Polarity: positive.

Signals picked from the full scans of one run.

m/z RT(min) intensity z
116.974 8.06 9.5e0 -
291.886 8.08 1.8e1 -
126.967 8.08 1.1e1 -
521.114 8.09 2.1e1 -
185.987 8.09 8.1e0 -
301.852 8.09 7.4e0 -
127.037 8.09 6.1e0 -
293.890 8.11 9.9e0 -
113.018 8.11 4.6e0 -
662.081 8.11 4.1e0 -
102.011 8.13 1.0e1 -
236.940 8.13 9.1e0 -
109.514 8.13 8.1e0 -
109.970 8.15 1.3e1 -
253.871 8.15 6.1e0 -
119.960 8.16 1.6e1 -
153.958 8.18 1.5e1 -
130.965 8.18 1.4e1 -
313.909 8.18 1.2e1 -
269.857 8.18 3.0e0 -
223.988 8.20 1.1e1 -
126.973 8.20 8.1e0 -
103.962 8.21 8.1e0 -
141.985 8.23 1.6e1 -
158.004 8.23 1.1e1 -
102.094 8.25 7.1e0 -
179.073 8.25 4.1e0 -
108.964 8.26 1.9e1 -
441.766 8.26 1.0e1 -
161.968 8.26 8.1e0 -
100.760 8.26 3.0e0 -
119.958 8.28 2.0e1 -
306.893 8.28 1.2e1 -
266.887 8.28 7.1e0 -
102.004 8.28 6.1e0 -
111.516 8.32 1.4e1 -
155.971 8.32 1.0e1 -
100.609 8.32 5.1e0 -
181.924 8.33 2.1e1 -
189.923 8.33 1.6e1 -
181.120 8.35 1.4e1 -
144.964 8.35 9.2e0 -
391.280 8.37 1.0e1 -
295.879 8.37 1.0e1 -
130.968 8.38 1.3e1 -
156.969 8.38 1.1e1 -
287.852 8.38 6.1e0 -
100.959 8.40 1.7e1 -
109.511 8.40 4.1e0 -
124.964 8.42 1.3e1 -
119.962 8.42 1.2e1 -
105.965 8.42 5.1e0 -
155.974 8.43 8.1e0 -
153.127 8.43 7.1e0 -
202.424 8.45 5.1e0 -
161.971 8.47 1.1e1 -
111.520 8.49 1.3e1 -
267.902 8.49 1.0e1 -
102.009 8.49 8.1e0 -
241.883 8.50 1.3e1 -
144.966 8.50 1.3e1 -
387.175 8.50 8.1e0 -
101.095 8.50 6.1e0 -
116.971 8.52 1.5e1 -
158.008 8.52 1.5e1 -
102.506 8.52 1.5e1 -
184.927 8.54 1.6e1 -
135.968 8.54 1.6e1 -
124.957 8.54 1.5e1 -
100.961 8.54 1.4e1 -
182.962 8.55 2.1e1 -
153.965 8.55 1.7e1 -
181.929 8.55 1.6e1 -
149.935 8.55 1.3e1 -
302.859 8.57 1.4e1 -
555.254 8.57 5.3e0 -
171.152 8.59 6.1e0 -
110.977 8.60 1.0e1 -
158.004 8.62 1.6e1 -
119.963 8.62 1.5e1 -
126.968 8.62 1.2e1 -
303.880 8.62 5.1e0 -
102.508 8.64 1.8e1 -
130.968 8.64 1.4e1 -
189.930 8.64 9.5e0 -
100.655 8.64 6.1e0 -
100.156 8.66 6.1e0 -
554.255 8.67 1.7e1 -
108.516 8.67 1.4e1 -
223.994 8.67 8.1e0 -
100.465 8.67 6.1e0 -
183.968 8.67 5.1e0 -
101.071 8.69 8.1e0 -
185.923 8.71 2.1e1 -
142.993 8.72 1.9e1 -
181.926 8.72 1.6e1 -
109.967 8.72 1.4e1 -
102.009 8.72 1.1e1 -
391.288 8.72 1.0e1 -
144.959 8.72 6.2e0 -
100.958 8.74 2.0e1 -
156.994 8.74 1.3e1 -
267.906 8.74 1.1e1 -
313.911 8.76 1.2e1 -
153.961 8.77 2.1e1 -
111.520 8.77 1.7e1 -
153.124 8.79 8.8e0 -
183.924 8.79 7.4e0 -
121.956 8.79 5.1e0 -
236.937 8.81 5.1e0 -
185.987 8.83 1.0e1 -
116.974 8.83 8.3e0 -
118.963 8.83 8.1e0 -
149.987 8.83 8.1e0 -
124.962 8.84 1.4e1 -
112.519 8.84 9.1e0 -
303.856 8.84 5.1e0 -
153.957 8.86 1.4e1 -
159.970 8.86 8.7e0 -
110.974 8.86 7.1e0 -
109.511 8.86 4.1e0 -
128.951 8.88 1.6e1 -
178.994 8.89 2.0e1 -
100.964 8.89 1.5e1 -
100.237 8.89 5.1e0 -
243.887 8.91 2.1e1 -
102.953 8.91 5.1e0 -
113.935 8.91 3.4e0 -
108.514 8.93 1.1e1 -
391.288 8.93 8.1e0 -
202.986 8.98 2.0e1 -
114.971 8.98 1.3e1 -
248.868 8.98 7.1e0 -
472.246 8.98 6.5e0 -
172.974 9.00 1.7e1 -
102.506 9.00 1.5e1 -
222.554 9.00 6.1e0 -
153.130 9.00 6.1e0 -
119.958 9.01 1.9e1 -
385.165 9.01 1.0e1 -
111.520 9.03 1.4e1 -
149.022 9.03 1.0e1 -
244.015 9.03 3.0e0 -
487.106 9.05 1.6e1 -
117.933 9.05 1.0e1 -
122.065 9.06 1.7e1 -
189.926 9.06 1.5e1 -
158.006 9.06 1.4e1 -
147.948 9.06 1.3e1 -
142.963 9.06 1.2e1 -
509.053 9.06 7.1e0 -
632.015 9.06 5.1e0 -
251.027 9.08 1.0e1 -
126.971 9.08 9.8e0 -
103.965 9.08 7.1e0 -
185.929 9.10 2.1e1 -
243.883 9.10 1.8e1 -
277.177 9.10 1.4e1 -
517.069 9.10 8.1e0 -
420.239 9.10 7.1e0 -
102.008 9.10 6.1e0 -
512.061 9.11 1.4e1 -
172.978 9.11 1.4e1 -
591.019 9.11 1.4e1 -
177.056 9.11 9.9e0 -
196.992 9.11 9.1e0 -
127.042 9.11 6.1e0 -
188.974 9.11 5.1e0 -
791.387 9.13 2.0e1 -
355.109 9.13 1.8e1 -
297.087 9.13 1.7e1 -
433.242 9.13 1.4e1 -
487.251 9.13 1.3e1 -
112.959 9.15 2.0e1 -
241.885 9.15 1.5e1 -
159.967 9.15 1.4e1 -
293.028 9.15 9.1e0 -
244.886 9.15 5.1e0 -
471.241 9.17 2.1e1 -
100.432 9.17 7.1e0 -
479.075 9.17 7.1e0 -
165.984 9.17 6.1e0 -
195.995 9.17 6.1e0 -
100.957 9.18 9.5e0 -
455.221 9.18 7.1e0 -
147.941 9.20 1.7e1 -
189.932 9.20 1.6e1 -
100.835 9.22 4.1e0 -
108.516 9.23 1.2e1 -
184.927 9.25 1.5e1 -
161.970 9.25 7.1e0 -
128.953 9.27 2.0e1 -
116.970 9.27 1.1e1 -
171.146 9.27 8.1e0 -
179.072 9.27 6.1e0 -
109.514 9.27 5.1e0 -
159.963 9.28 8.7e0 -
153.128 9.28 6.1e0 -
221.084 9.28 4.1e0 -
281.054 9.32 9.4e0 -
